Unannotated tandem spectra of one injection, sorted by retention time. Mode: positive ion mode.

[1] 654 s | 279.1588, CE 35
149.055;11 166.889;14 204.845;100 222.875;4 232.999;4 251.197;3

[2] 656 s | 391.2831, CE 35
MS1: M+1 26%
113.108;3 149.017;100 150.037;47 166.955;13 167.955;32 252.254;9 259.734;5 261.096;9 261.759;13 279.077;57 280.046;54 306.355;12 346.246;13 369.760;12

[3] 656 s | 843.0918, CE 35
565.049;100 797.180;83

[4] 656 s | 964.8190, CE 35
529.110;29 758.775;79 874.300;21 931.429;100

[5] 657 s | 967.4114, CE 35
641.489;66 748.359;100

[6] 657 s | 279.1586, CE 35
148.888;23 166.896;12 204.870;100 223.168;4 261.153;10

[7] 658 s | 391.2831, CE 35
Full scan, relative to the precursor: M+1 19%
148.934;100 150.014;42 166.968;31 167.878;8 279.043;52 279.868;25 303.884;14 346.256;17 350.965;8 351.961;12 373.287;2 375.069;3

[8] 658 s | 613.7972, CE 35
281.239;32 440.220;64 479.899;70 488.536;84 504.434;10 565.773;100 573.065;36 583.776;25 584.601;21 593.746;18 595.319;30 602.180;35

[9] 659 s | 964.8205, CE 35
277.990;21 910.335;65 918.445;27 941.727;100

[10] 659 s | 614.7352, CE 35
570.047;30 571.983;36 596.405;95 606.196;100

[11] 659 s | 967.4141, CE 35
446.618;100 557.847;30 925.609;55 949.597;88

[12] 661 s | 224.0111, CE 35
151.884;3 155.006;5 177.001;3 177.992;4 183.032;100 193.124;4 195.146;3 196.070;6 204.173;2 206.110;5 207.136;36 208.087;17

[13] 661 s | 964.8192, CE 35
343.721;65 408.899;30 618.072;100 846.921;69 854.646;19 943.941;41

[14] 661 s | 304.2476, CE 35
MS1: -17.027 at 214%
198.938;6 245.028;3 258.838;61 260.149;3 262.839;100 263.853;44 276.942;7 281.932;3 283.807;2 286.293;40 286.953;75

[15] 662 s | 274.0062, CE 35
119.061;29 149.129;100 162.966;30 165.096;33 199.154;16 216.042;18 232.984;77 253.794;48 255.309;72 256.161;34 264.283;32

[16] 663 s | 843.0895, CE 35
815.729;100 825.729;71

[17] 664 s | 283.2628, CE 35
133.109;6 134.864;6 141.095;4 145.026;3 187.098;3 191.246;7 199.048;13 219.269;4 225.058;5 241.249;24 242.049;10 247.293;15 263.170;3 265.262;100

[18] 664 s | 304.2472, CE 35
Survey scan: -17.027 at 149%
198.959;12 258.819;26 259.794;4 260.895;4 262.916;100 263.922;56 268.166;6 273.969;6 280.846;17 281.731;19 287.276;9 297.676;18

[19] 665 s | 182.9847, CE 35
141.845;100 159.783;3

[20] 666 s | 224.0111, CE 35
168.081;7 178.020;5 180.037;4 182.923;100 201.069;3 204.029;3 207.076;24 208.165;5

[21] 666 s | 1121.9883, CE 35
463.204;4 555.170;6 666.161;5 678.024;4 754.565;5 765.937;5 778.238;22 779.173;4 790.072;4 866.184;6 878.067;29 890.027;24 990.079;100 991.030;11

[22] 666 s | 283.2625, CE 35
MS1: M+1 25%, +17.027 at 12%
86.878;49 94.896;57 97.027;73 120.918;29 133.163;47 143.109;50 149.091;18 154.930;20 164.933;31 170.879;39 177.026;62 195.019;47 236.785;44 266.239;100

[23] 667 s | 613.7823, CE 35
269.492;96 521.533;100

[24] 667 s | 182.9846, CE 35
141.915;100 159.677;3

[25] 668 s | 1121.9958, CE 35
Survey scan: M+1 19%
442.297;5 646.420;5 666.050;3 746.018;3 767.160;3 778.192;6 878.145;8 879.074;7 879.858;3 890.105;18 890.974;4 970.244;3 990.056;100 991.124;7

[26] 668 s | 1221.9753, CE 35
646.016;6 767.194;5 778.163;13 866.159;9 878.065;16 879.203;10 890.016;17 978.190;10 990.222;61 991.271;11 998.150;4 1070.181;9 1090.140;100 1091.015;25

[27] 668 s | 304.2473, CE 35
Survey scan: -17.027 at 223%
133.029;3 198.953;15 214.136;5 245.940;2 248.264;4 258.898;23 259.893;6 262.922;100 263.880;42 275.998;3 280.768;7 286.150;52 286.896;61

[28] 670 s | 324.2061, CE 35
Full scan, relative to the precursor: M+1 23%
212.127;4 268.112;100

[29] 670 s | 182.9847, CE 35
141.847;100 159.695;2

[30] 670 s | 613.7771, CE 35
556.677;26 567.015;100 604.037;23

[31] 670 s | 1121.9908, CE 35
533.087;3 542.220;3 546.384;3 566.318;4 643.083;4 658.206;3 767.162;5 778.152;6 779.101;3 878.034;16 879.207;7 890.067;31 990.020;100 991.142;6

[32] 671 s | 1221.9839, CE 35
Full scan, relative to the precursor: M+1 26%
666.302;6 766.186;5 778.126;9 779.013;5 878.307;18 890.072;18 958.199;6 977.976;19 979.132;8 990.036;43 991.080;7 1090.062;100 1091.132;21 1221.983;65

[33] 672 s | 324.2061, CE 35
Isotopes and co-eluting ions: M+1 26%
212.142;3 268.152;100

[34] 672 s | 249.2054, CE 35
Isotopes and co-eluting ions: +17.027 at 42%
100.936;4 115.009;22 116.974;11 132.974;3 134.834;3 172.979;100 202.126;3 202.911;11 209.075;2 231.049;10 240.058;2

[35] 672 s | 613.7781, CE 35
343.284;7 576.922;28 588.989;100

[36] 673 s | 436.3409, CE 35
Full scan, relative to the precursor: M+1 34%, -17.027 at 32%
166.956;3 298.928;11 319.383;3 390.237;18 391.148;100 395.037;10 417.713;4 429.879;7

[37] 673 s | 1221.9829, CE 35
766.071;11 779.248;7 878.120;32 878.925;7 889.990;23 970.291;8 978.006;32 979.184;7 980.151;6 990.090;46 990.857;10 1070.137;4 1090.000;100 1091.009;22

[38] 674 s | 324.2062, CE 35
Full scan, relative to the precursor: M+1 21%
212.188;3 268.213;100

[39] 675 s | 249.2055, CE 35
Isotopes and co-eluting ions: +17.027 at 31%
100.881;6 117.042;6 161.179;3 172.983;100 174.819;11 203.023;4 231.034;13

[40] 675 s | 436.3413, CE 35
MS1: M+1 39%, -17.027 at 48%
329.214;2 390.295;16 391.170;100 394.058;2 394.935;9 414.865;2 417.953;5

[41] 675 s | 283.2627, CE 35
135.105;9 140.987;8 155.062;18 183.145;11 185.089;5 195.155;22 196.085;10 199.110;14 223.276;10 228.007;7 241.798;35 265.210;100 266.051;23 267.088;19

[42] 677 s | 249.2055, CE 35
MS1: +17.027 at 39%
114.899;36 116.860;9 172.955;100 175.007;5 203.052;5 231.040;11 231.952;2

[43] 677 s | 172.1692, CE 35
130.890;100 136.078;2 151.128;3 153.944;21 155.174;4

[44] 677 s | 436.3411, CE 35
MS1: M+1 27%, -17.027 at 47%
148.886;4 260.324;3 260.983;6 391.045;100 395.838;8 400.198;3

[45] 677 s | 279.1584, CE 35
167.062;11 204.717;100 205.358;7 222.910;6 238.037;9

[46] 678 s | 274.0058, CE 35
98.871;24 230.192;50 232.930;100 246.246;51 250.950;47 255.147;69 256.032;53 257.031;55

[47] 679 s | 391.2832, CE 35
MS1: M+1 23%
148.946;100 149.911;39 166.888;13 167.954;15 242.820;6 260.722;10 261.710;18 273.849;5 279.085;31 280.064;50 322.765;5 330.051;6 351.100;5 356.300;7

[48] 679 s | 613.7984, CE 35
282.921;43 358.256;12 502.896;32 541.129;13 567.290;100 585.025;13 595.482;85 605.362;50 606.347;16

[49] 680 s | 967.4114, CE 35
904.881;100 949.219;52

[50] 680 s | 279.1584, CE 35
148.916;19 167.083;6 180.080;2 204.893;100 235.017;3 237.990;4 261.290;8

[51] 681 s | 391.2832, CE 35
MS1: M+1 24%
148.974;100 149.928;50 166.912;38 167.916;6 259.886;7 261.128;38 261.902;15 279.139;20 279.980;43 287.106;10 318.902;8 350.787;12 357.011;6 375.250;8

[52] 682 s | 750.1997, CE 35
651.057;56 692.724;100

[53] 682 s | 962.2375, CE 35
943.116;100

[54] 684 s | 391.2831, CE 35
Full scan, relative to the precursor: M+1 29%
148.950;100 150.078;28 166.866;38 167.830;13 260.810;22 261.806;24 265.311;3 279.031;37 280.077;67 346.192;10 353.403;3 370.709;8 373.796;3 382.962;10

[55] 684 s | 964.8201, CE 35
572.307;100 936.813;45 937.695;27

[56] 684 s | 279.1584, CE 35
204.767;100 237.885;20 262.036;4 273.935;4

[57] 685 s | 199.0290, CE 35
71.056;6 79.031;6 82.948;7 92.999;9 94.986;6 96.882;23 107.033;11 108.036;5 111.068;13 120.965;18 156.158;5 157.915;100 163.055;9 181.161;19

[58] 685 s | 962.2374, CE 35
536.176;11 900.481;9 926.970;33 944.281;100 958.675;10

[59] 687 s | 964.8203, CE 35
371.126;86 900.885;100 946.454;82

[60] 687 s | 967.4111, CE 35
937.478;100

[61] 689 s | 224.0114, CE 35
178.080;3 182.872;100 196.203;2 207.092;26 208.198;6

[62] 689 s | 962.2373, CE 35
929.142;100

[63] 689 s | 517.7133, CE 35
181.063;28 250.059;40 313.279;38 411.443;32 495.043;45 501.332;100 506.458;76

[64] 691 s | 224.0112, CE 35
165.026;2 177.888;4 179.904;3 182.830;100 200.994;6 204.141;2 207.194;23 208.205;7

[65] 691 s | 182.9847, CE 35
141.841;100

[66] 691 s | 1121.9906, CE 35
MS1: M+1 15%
658.130;4 666.029;4 766.054;5 778.283;16 779.156;8 858.246;3 878.069;23 879.128;3 890.073;37 890.965;6 970.113;7 990.093;100 991.117;10 1008.010;4

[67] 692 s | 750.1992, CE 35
713.811;100 738.555;48

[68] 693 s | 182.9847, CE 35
141.820;100

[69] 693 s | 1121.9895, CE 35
414.023;4 652.112;4 666.012;6 667.171;4 758.114;7 766.788;7 778.195;11 790.089;6 869.895;4 878.223;15 890.103;57 989.970;100 991.003;29 1042.628;5

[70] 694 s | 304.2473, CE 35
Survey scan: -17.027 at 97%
198.839;12 202.116;2 218.909;3 258.835;35 260.279;3 262.917;60 263.937;40 276.942;2 280.975;11 281.799;3 286.142;24 286.965;100

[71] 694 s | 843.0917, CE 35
778.670;25 797.362;44 824.683;88 825.426;100

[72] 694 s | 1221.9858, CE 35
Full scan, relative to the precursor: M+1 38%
635.807;7 759.020;4 778.187;13 866.212;8 867.156;5 878.024;28 890.060;18 978.112;15 979.011;9 990.127;52 991.143;20 1069.948;5 1089.981;100 1091.143;22

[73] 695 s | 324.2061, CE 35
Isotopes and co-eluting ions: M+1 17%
212.173;3 268.129;100

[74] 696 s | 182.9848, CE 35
141.846;100

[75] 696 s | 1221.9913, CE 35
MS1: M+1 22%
341.227;8 441.904;8 766.209;8 865.852;7 878.119;34 879.131;17 887.168;11 889.846;16 891.011;9 970.231;9 978.320;37 990.103;57 991.271;19 1090.136;100

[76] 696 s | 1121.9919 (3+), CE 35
989.971;17 1787.965;11 1884.930;11 1900.762;8 1905.523;14 1911.118;20 1932.261;11 1942.419;12 1954.134;50 1979.971;21 1986.968;100 1987.825;15 1993.368;30 1995.130;8

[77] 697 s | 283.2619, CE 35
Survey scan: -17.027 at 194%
94.876;8 123.096;9 132.964;13 134.917;11 151.123;10 168.805;10 177.202;9 204.968;9 217.015;13 227.230;11 241.144;16 242.051;23 247.251;48 265.247;100

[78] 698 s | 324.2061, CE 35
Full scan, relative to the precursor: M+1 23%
212.047;3 268.173;100

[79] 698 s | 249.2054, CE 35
116.886;7 173.016;100 174.931;12 191.012;3 202.919;6 208.830;2 231.089;10

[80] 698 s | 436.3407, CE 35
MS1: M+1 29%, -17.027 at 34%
149.050;3 278.958;4 387.734;5 390.349;10 391.083;100 394.669;2

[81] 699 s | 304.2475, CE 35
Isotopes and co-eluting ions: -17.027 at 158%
189.178;2 198.900;10 226.268;3 258.754;32 262.885;100 263.856;33 281.764;4 285.078;2 286.729;56

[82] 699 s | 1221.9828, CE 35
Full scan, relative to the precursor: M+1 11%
408.180;15 462.334;10 958.078;10 978.110;100 990.355;31 1070.392;12 1090.419;43 1158.647;52

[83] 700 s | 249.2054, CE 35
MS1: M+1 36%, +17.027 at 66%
100.920;7 116.967;7 173.051;100 174.840;14 193.064;3 202.988;6 208.090;2 230.904;16

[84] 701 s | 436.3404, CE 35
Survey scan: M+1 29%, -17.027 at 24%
324.895;3 373.051;2 391.012;100 391.763;4 395.201;3 395.812;4 424.383;4

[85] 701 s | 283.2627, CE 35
86.990;3 95.036;4 108.916;3 135.014;11 143.021;3 149.139;12 177.174;5 199.204;6 212.907;2 224.939;5 251.249;5 265.316;100 267.176;4

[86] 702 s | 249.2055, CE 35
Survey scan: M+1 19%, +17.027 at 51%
108.927;3 116.980;19 173.024;100 174.839;9 193.147;3 195.021;3 203.082;6 220.824;11 225.945;10

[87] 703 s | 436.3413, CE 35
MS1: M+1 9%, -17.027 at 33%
148.956;3 302.047;3 390.976;100 394.989;7

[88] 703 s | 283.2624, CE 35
109.064;7 123.148;7 128.957;5 149.077;12 167.071;6 184.933;7 223.126;12 236.933;10 241.170;11 241.949;13 247.158;47 265.241;100 267.217;9 269.264;10

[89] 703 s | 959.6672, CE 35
456.157;100 866.293;86 911.520;55 927.233;66

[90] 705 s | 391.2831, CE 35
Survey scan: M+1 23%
148.982;100 150.096;55 167.015;77 261.316;37 278.951;32 280.104;58

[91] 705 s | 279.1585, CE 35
136.885;2 148.890;16 166.937;16 196.871;4 204.942;100 216.950;3 232.996;7 236.764;6 251.948;4 260.209;4 261.019;3 262.148;4

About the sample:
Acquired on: LTQ-FT (Thermo Fisher Scientific)
Run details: blank injection
Study: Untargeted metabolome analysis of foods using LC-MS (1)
